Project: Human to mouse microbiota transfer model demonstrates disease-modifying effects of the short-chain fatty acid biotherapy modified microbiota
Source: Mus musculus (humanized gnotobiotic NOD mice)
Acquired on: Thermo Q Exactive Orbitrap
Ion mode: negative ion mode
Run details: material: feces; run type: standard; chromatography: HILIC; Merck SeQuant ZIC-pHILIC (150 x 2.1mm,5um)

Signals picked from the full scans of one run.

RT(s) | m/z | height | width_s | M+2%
69 | 106.0409 | 8.6e5 | 4 | -
109 | 106.0409 | 6.2e5 | 6 | -
131 | 106.0409 | 1.1e6 | 6 | -
131 | 107.0361 | 2.2e5 | 6 | -
170 | 107.0362 | 1.8e5 | 4 | -
180 | 106.0409 | 8.3e5 | 4 | -
188 | 132.0567 | 1.7e5 | 4 | -
195 | 325.1840 | 4.2e5 | 23 | -
195 | 385.1176 | 3.0e5 | 21 | -
195 | 339.1995 | 2.7e5 | 22 | -
197 | 309.1731 | 5.0e5 | 27 | -
197 | 311.1684 | 4.8e5 | 21 | -
199 | 106.0409 | 2.2e6 | 4 | -
199 | 107.0361 | 4.6e5 | 7 | -
199 | 109.0406 | 4.1e5 | 4 | -
199 | 145.0516 | 2.6e5 | 4 | -
199 | 132.0566 | 2.5e5 | 4 | -
199 | 91.0300 | 2.1e5 | 4 | -
199 | 163.0623 | 1.9e5 | 5 | -
199 | 136.0515 | 1.8e5 | 8 | -
200 | 283.2640 | 1.2e7 | 26 | -
200 | 311.0990 | 3.7e6 | 23 | 14
200 | 265.1477 | 2.1e6 | 18 | 4
200 | 281.2486 | 1.5e6 | 25 | -
200 | 353.1999 | 2.4e5 | 23 | -
200 | 297.1528 | 1.8e5 | 19 | -
201 | 250.1446 | 6.9e5 | 19 | -
201 | 269.2483 | 2.3e5 | 29 | -
202 | 277.2171 | 2.3e5 | 23 | -
203 | 336.3270 | 8.9e5 | 26 | 3
203 | 285.2705 | 3.2e5 | 25 | -
204 | 279.2327 | 2.2e6 | 23 | -
204 | 297.2435 | 1.8e5 | 26 | -
207 | 255.2327 | 1.6e7 | 24 | 2
207 | 280.2362 | 4.5e5 | 21 | -
207 | 253.2172 | 3.2e5 | 17 | -
207 | 297.0470 | 2.5e5 | 26 | -
208 | 227.2014 | 1.7e6 | 23 | -
209 | 295.2274 | 2.5e5 | 18 | -
210 | 241.2172 | 4.3e5 | 21 | -
210 | 313.0782 | 7.8e5 | 28 | -
211 | 228.2047 | 2.7e5 | 23 | -
211 | 195.1388 | 1.8e5 | 20 | -
212 | 239.1288 | 6.1e5 | 13 | -
212 | 279.1235 | 2.2e5 | 27 | -
213 | 293.1757 | 5.3e6 | 17 | 2
213 | 213.1858 | 5.0e5 | 17 | -
213 | 299.2013 | 4.1e5 | 19 | -
213 | 314.0788 | 2.0e5 | 26 | -
214 | 199.1702 | 7.6e6 | 15 | 1
214 | 236.1053 | 7.3e5 | 20 | -
214 | 236.0956 | 3.9e5 | 10 | -
216 | 220.1465 | 4.3e5 | 26 | -
216 | 413.1964 | 3.5e5 | 26 | -
217 | 221.1545 | 9.5e5 | 27 | -
217 | 219.1752 | 8.6e5 | 43 | -
217 | 301.2171 | 8.2e5 | 26 | -
217 | 249.1494 | 2.9e5 | 17 | -
218 | 233.1545 | 3.8e5 | 30 | -
218 | 224.0277 | 2.5e5 | 21 | -
219 | 205.1595 | 1.5e6 | 32 | -
219 | 303.2332 | 3.1e5 | 25 | -
219 | 241.0566 | 2.9e5 | 21 | -
220 | 239.0595 | 2.9e6 | 21 | -
221 | 223.0281 | 1.5e6 | 20 | -
221 | 185.1545 | 1.0e6 | 18 | -
221 | 240.0595 | 4.8e5 | 22 | -
222 | 125.0970 | 1.8e5 | 26 | -
223 | 171.1389 | 3.5e6 | 20 | -
223 | 211.1337 | 6.7e5 | 21 | -
224 | 235.1701 | 6.8e5 | 30 | -
224 | 99.0814 | 5.4e5 | 20 | -
224 | 163.0616 | 4.9e5 | 22 | -
224 | 205.1232 | 2.3e5 | 14 | -
228 | 157.1057 | 2.1e5 | 9 | -
229 | 253.1444 | 6.5e5 | 14 | -
229 | 209.1546 | 1.9e5 | 14 | -
230 | 157.1232 | 4.1e7 | 13 | 1
232 | 157.1367 | 3.5e5 | 12 | -
232 | 157.1006 | 3.3e5 | 10 | -
232 | 157.1125 | 3.0e5 | 12 | -
232 | 169.1233 | 2.6e5 | 42 | -
234 | 155.1076 | 4.1e5 | 15 | -
236 | 106.0409 | 7.4e5 | 4 | -
236 | 109.0405 | 3.8e5 | 4 | -
236 | 107.0361 | 3.8e5 | 6 | -
236 | 145.0515 | 2.4e5 | 4 | -
236 | 124.0514 | 2.2e5 | 6 | -
236 | 199.1338 | 1.8e5 | 20 | -
237 | 226.1809 | 5.1e5 | 22 | -
237 | 200.1098 | 4.0e5 | 11 | -
238 | 163.1127 | 6.6e5 | 19 | -
238 | 96.9696 | 2.9e5 | 39 | -
238 | 713.4731 | 2.3e5 | 55 | 49
238 | 201.1134 | 2.0e5 | 13 | -
238 | 306.0934 | 1.8e5 | 12 | -
239 | 200.1290 | 4.7e7 | 12 | 1
239 | 284.1113 | 7.3e5 | 12 | -
239 | 328.0750 | 6.5e5 | 12 | -
239 | 262.1034 | 6.1e5 | 12 | -
